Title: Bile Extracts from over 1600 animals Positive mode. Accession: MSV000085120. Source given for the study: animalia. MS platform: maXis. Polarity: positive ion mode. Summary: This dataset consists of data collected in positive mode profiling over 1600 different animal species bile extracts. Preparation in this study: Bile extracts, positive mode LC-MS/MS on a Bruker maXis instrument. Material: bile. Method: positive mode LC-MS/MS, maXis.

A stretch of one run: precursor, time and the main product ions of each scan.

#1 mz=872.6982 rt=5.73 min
>20%: 363.3046 367.2982 368.3014 381.3138 382.3156 385.3076 386.3139 399.3233 400.3259 417.3336. <20%: 109.1025 127.1113 255.2103 313.2693 349.2892 364.3050 365.3070 383.3279 395.2985 401.3312 403.3187 404.3232 418.3415 421.3312 435.3452 438.3578 452.3702 457.3286.

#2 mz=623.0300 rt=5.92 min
>20%: 475.9934 477.9887 540.0038 558.0173 623.0331. <20%: 184.0767 245.9406 269.9376 287.9474 289.9418 309.9498 310.9905 329.9623 331.9508 333.9450 349.9665 351.9554 353.9601 371.9663 373.9648 393.9717 411.9749 413.9759 415.9701 455.9890 478.9847 541.0090 559.0143.

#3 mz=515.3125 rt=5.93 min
>20%: 104.1088 313.2720 459.2449. <20%: 102.0559 146.9832 184.0730 208.0642 257.2269 314.2757 337.2503 367.3303 460.2455 462.2609 463.2822 464.2763 465.2851.

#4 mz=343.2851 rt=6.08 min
>20%: 184.0759 264.2691 283.2619 284.2643. <20%: 124.9958 185.0770 215.9904 265.2771 327.0822 328.0865 341.3116.

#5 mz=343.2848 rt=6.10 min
>20%: 184.0741 264.2656 283.2627. <20%: 104.9780 119.0914 150.1222 163.1524 201.1151 202.1017 215.9794 216.0688 255.2109 259.1328 264.1978 265.2811 284.2208 284.2635 285.1913 314.0351 325.2030 327.0522 327.0725 328.0851 343.2882.

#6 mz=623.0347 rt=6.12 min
>20%: 393.9703 415.9734 475.9880 477.9945 540.0044 558.0178 623.0331. <20%: 204.9744 245.9414 269.9365 287.9488 289.9408 290.0099 290.9298 311.9477 329.9540 331.9532 351.9428 353.9528 373.9431 391.9665 395.9656 413.9782 455.9837 457.9825 540.9833 541.0209 575.2979.

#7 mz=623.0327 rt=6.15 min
>20%: 393.9699 413.9749 455.9861 475.9937 477.9849 540.0053 558.0154 623.0342. <20%: 125.9911 168.0012 248.9761 274.9360 287.9424 288.9324 289.9424 291.9336 311.9526 331.9530 351.9565 353.9431 373.9632 391.9823 393.9188 395.9525 415.9770 457.9890 478.9830 541.0113.

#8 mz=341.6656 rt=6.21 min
>20%: 184.0725 264.2680 265.2715. <20%: 105.0718 125.0027 143.0337 185.0851 188.0833 190.9580 215.9946 228.9797 240.0106 246.9934 256.2679 258.0000 264.2220 272.0009 272.0226 282.3367 283.2500 283.2692 303.2292 314.0270 314.1485 322.3314 325.1920 339.1637 339.1926.

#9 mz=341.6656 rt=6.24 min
>20%: 184.0753 264.2668. <20%: 121.0969 123.1181 125.0030 131.0859 147.0776 149.1368 163.0700 163.1537 169.1411 182.0181 185.0764 185.1278 239.9981 258.0004 264.2231 283.2614 293.1088 327.0805.

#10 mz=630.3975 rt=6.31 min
>20%: 122.0610 140.0698 152.0708 188.0919 206.1046 220.0381 546.3533. <20%: 134.0601 170.0772 189.0963 250.0513 276.0618 528.3418 529.3434 544.3366 547.3555 576.3618.

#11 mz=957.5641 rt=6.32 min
>20%: 341.3048 381.3124 382.3145 464.3102 479.2832 480.2865 482.3224 483.3208. <20%: 184.0720 189.1689 216.0634 245.2194 310.3174 342.3072 381.2154 383.3131 399.3093 421.2583 464.2579 465.2781 465.3107 479.1566 480.2164 481.2863 524.3824.

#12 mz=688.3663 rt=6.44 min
>20%: 166.0513 184.0723 196.0584 214.0702 232.0832 341.3045. <20%: 120.0471 124.0442 150.0511 151.0649 152.0734 167.0481 168.0697 170.0828 178.0503 186.0741 197.0680 215.0725 341.2125 342.2588 342.3011 343.3032 604.3282 685.4393.

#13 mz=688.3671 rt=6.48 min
>20%: 166.0483 184.0735 196.0629 214.0692 232.0806 341.3040. <20%: 120.0424 122.0623 138.0571 150.0528 152.0726 167.0480 168.0596 178.0495 184.1094 186.0722 197.0666 215.0771 264.0212 342.3028 604.3287.

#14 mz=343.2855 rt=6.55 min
>20%: 184.0734 264.2687. <20%: 125.0033 185.0736 265.2695 323.2656 327.0681.

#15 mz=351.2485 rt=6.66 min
>20%: 184.0735 264.2659. <20%: 125.0020 185.0760 265.2702.

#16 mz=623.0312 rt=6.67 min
>20%: 393.9696 475.9957 477.9869 540.0061 558.0134 623.0317. <20%: 125.9920 265.0114 269.9376 283.0192 287.9509 289.9403 290.9288 331.9486 341.3017 351.9631 352.9500 353.9577 354.9424 395.9637 413.9824 415.9695 443.2564 455.9775 457.9785 478.9887 539.8960 540.9993.

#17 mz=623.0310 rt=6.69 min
>20%: 393.9717 455.9883 475.9895 477.9879 540.0067 558.0168 623.0319. <20%: 184.0700 247.9335 283.0201 289.9446 290.9258 291.9482 329.9546 331.9492 341.3080 351.9626 352.9425 353.9579 371.9671 391.9703 413.9347 413.9767 415.9727 461.2606 478.9827 541.0120 559.0120.

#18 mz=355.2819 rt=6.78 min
>20%: 184.0734 264.2652 265.2726. <20%: 95.0862 119.0551 119.0861 124.9987 134.1067 135.1058 185.0724 256.2615 266.2760 337.2583.

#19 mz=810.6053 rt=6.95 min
>20%: 146.9817 184.0731. <20%: 184.0254 185.0773 464.2872 542.4899 605.5438 606.5422 627.5306 628.5035 751.4960 753.5211 810.5999.

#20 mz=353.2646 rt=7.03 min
>20%: 184.0735 264.2664. <20%: 125.0005 185.0790 265.2725.

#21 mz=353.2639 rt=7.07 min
>20%: 184.0733 264.2673. <20%: 125.0001 185.0772 265.2711.

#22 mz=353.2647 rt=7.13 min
>20%: 184.0731 264.2670. <20%: 125.0019 185.0762 265.2674.

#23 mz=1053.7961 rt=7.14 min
>20%: 542.4845 666.4835 667.4868 725.5538 726.5565. <20%: 146.9842 367.1903 543.4874 668.4991 727.5592.

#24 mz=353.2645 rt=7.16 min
>20%: 184.0742 264.2674. <20%: 125.0013 185.0771 265.2676.

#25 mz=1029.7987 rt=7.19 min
>20%: 542.4902 666.4814 667.4838 725.5566 726.5602. <20%: 543.4960 544.5001 668.4919 727.5687 728.5757.

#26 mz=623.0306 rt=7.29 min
>20%: 393.9704 455.9839 475.9977 477.9820 540.0074 541.0117 558.0161 623.0335. <20%: 287.9475 289.9336 291.9384 309.9446 329.9634 331.9527 351.9422 351.9621 352.9422 354.9390 371.9688 391.9739 395.9568 413.9767 415.9725 457.9836 494.0078 557.9641 559.0164.

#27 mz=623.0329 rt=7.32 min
>20%: 393.9671 455.9821 475.9892 477.9887 540.0065 558.0121 623.0330. <20%: 125.9920 184.0677 204.9632 287.9451 288.9252 291.9355 292.9193 311.9368 331.9497 351.9600 353.9543 373.9630 395.9677 413.9717 415.9737 455.9361 457.9856 477.0015 539.9108 541.0127 559.0259.

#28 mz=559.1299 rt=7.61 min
>20%: 559.1292. <20%: 208.0337 223.0631 224.0618 225.0467 226.0431 227.0420 228.0425 268.0055 270.9777 283.0273 285.0131 286.0097 287.0081 288.0045 299.0617 300.0615 301.0112 301.0581 302.0600 303.0188 305.0139 355.0750 356.0707 357.0649 358.0636 359.0337 375.0758.

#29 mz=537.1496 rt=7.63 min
>20%: 223.0607 224.0679 225.0450 226.0410 285.0070 286.0069 299.0580 300.0592 303.0151 355.0699 356.0689. <20%: 167.0572 168.0574 184.0715 225.0166 227.0263 267.0020 281.0516 287.0125 301.0595 304.0224 305.0331 356.0273 357.0692 359.0366 360.0233 371.1030 374.0797.

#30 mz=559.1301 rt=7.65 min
>20%: 559.1327. <20%: 184.0749 223.0595 224.0613 225.0437 226.0382 227.0445 228.0162 228.0455 264.2715 286.9725 287.0036 287.9652 297.2005 299.0599 300.0629 301.0410 301.0664 302.0158 305.0153 356.0661 357.0648 358.0434 358.0704 359.2457 378.7174 378.7947 556.5477.

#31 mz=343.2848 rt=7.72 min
>20%: 184.0758 264.2665. <20%: 96.0814 104.1019 124.9952 185.0762 186.0880 265.2708 341.3016.

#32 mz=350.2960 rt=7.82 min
>20%: 184.0729 264.2669. <20%: 125.0013 185.0784 265.2732.

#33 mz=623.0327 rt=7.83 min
>20%: 393.9679 413.9785 455.9860 475.9920 477.9875 540.0081 558.0187 623.0321. <20%: 125.9895 204.9726 245.9364 270.9350 289.9442 291.9413 309.9640 329.9619 331.9508 333.9495 349.9615 351.9617 353.9498 354.9190 354.9385 391.9742 411.9870 415.9773 416.9575 541.0121.

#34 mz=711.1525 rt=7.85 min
>20%: 184.0733 185.0778 186.0771 709.1490.

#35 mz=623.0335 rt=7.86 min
>20%: 393.9752 475.9966 477.9886 540.0073 558.0110 623.0333. <20%: 184.0644 204.9787 247.9356 264.2674 287.9403 289.9437 290.9277 291.9438 309.9484 331.9550 351.9632 353.9647 373.9602 391.9817 395.9686 413.9689 415.9739 455.9897 457.9895 476.9863 478.9933 540.9992.

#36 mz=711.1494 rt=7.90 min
>20%: 184.0740 185.0756 186.0774. <20%: 125.0027 709.1512.

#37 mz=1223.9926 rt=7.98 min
>20%: 423.3212 424.3254 441.3321. <20%: 442.3352 464.3486.

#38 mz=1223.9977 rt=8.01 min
>20%: 423.3213 424.3269 441.3338. <20%: 442.3353 464.3506.

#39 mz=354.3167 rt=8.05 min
>20%: 184.0738 264.2658. <20%: 125.0004.

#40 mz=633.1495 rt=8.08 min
>20%: 633.1477. <20%: 223.0634 224.0646 225.0497 227.0419 264.2663 285.0085 286.0082 287.0075 288.0023 299.0638 300.0628 301.0599 302.0576 303.0201 305.0152 355.0634 356.0712 357.0695 358.0655 359.0321 360.0272 361.0023 361.0329 362.0252 373.0870 374.0932 375.0829.

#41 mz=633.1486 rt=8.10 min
>20%: 633.1488. <20%: 167.0589 223.0621 224.0643 225.0461 226.0466 227.0396 264.2672 285.0108 286.0117 287.0065 299.0601 300.0604 301.0601 302.0601 303.0186 305.0181 355.0687 356.0688 357.0670 358.0637 359.0254 360.0260 361.0222 362.0260 371.0935 373.0983 374.0859.

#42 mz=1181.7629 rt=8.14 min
>20%: 264.2647 274.0927 548.5395 549.5412. <20%: 146.9904 184.0713 265.2694 282.2350 282.2777 292.1022 518.5351 530.5301 531.5326 548.3970 548.4521 549.4392 550.4912 550.5401 667.4389 697.5103 710.5886 711.5847 725.5522 727.5496 728.5490 739.5749 872.6732.

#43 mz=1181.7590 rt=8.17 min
>20%: 264.2668 274.0968 292.1033 531.5298 548.5397 549.5391. <20%: 184.0715 197.0403 252.2677 265.2766 274.0504 282.2705 530.4880 530.5262 550.5409 566.5449 710.4924 710.5880 711.5961 725.5393 726.5615 727.5791 728.5753 785.5394 872.6634 873.6556 887.6037 1163.7268.

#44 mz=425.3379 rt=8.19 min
>20%: 425.3338. <20%: 98.9778 152.0697 163.0297 171.1349 172.1125 181.0247 184.0791 213.0775 323.3082 423.3161.

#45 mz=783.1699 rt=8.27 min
>20%: 184.0729. <20%: 146.9845 783.1657.

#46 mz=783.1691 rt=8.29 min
>20%: 184.0736. <20%: 146.9846 185.0780 783.1660.

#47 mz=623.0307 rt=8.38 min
>20%: 393.9708 455.9885 475.9930 477.9907 540.0090 558.0163 623.0312. <20%: 245.9395 264.2681 287.9487 289.9410 331.9466 349.9677 351.9666 352.9332 353.9600 394.9741 395.9599 411.9850 413.9752 415.9659 416.9583 457.9794 477.0061 478.9857 539.8873 541.0035 559.0323.

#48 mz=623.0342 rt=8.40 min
>20%: 393.9653 455.9942 475.9999 477.9827 540.0046 558.0151 623.0295. <20%: 125.9906 264.2662 269.9337 282.2772 287.9470 289.9463 311.9496 331.9550 351.9603 353.9543 373.9585 413.9721 414.9391 415.9739 457.9801 477.9240 478.9742 540.9482 541.0012 559.0251 560.0146.

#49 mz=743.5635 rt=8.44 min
>20%: 184.0719. <20%: 146.9809 185.0700 257.1113 281.2719 313.2656 544.2311 558.4834 560.5026 561.5046 603.5352 682.5122 683.5325 684.4698 685.4997 739.5350 740.5508 741.5041 743.5687.

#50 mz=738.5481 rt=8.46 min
>20%: 184.0741 738.5459. <20%: 141.0827 146.9858 163.0445 234.0715 264.2713 295.0963 485.3166 512.2281 556.5110 557.4925 558.4813 559.4965 597.3292 680.4993 682.4689 682.5222 735.6400 736.6219.

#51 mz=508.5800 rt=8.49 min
>20%: 508.5748. <20%: 148.0749 256.2877 284.3275 356.1949 387.2101 420.0208 451.2354 482.3068.
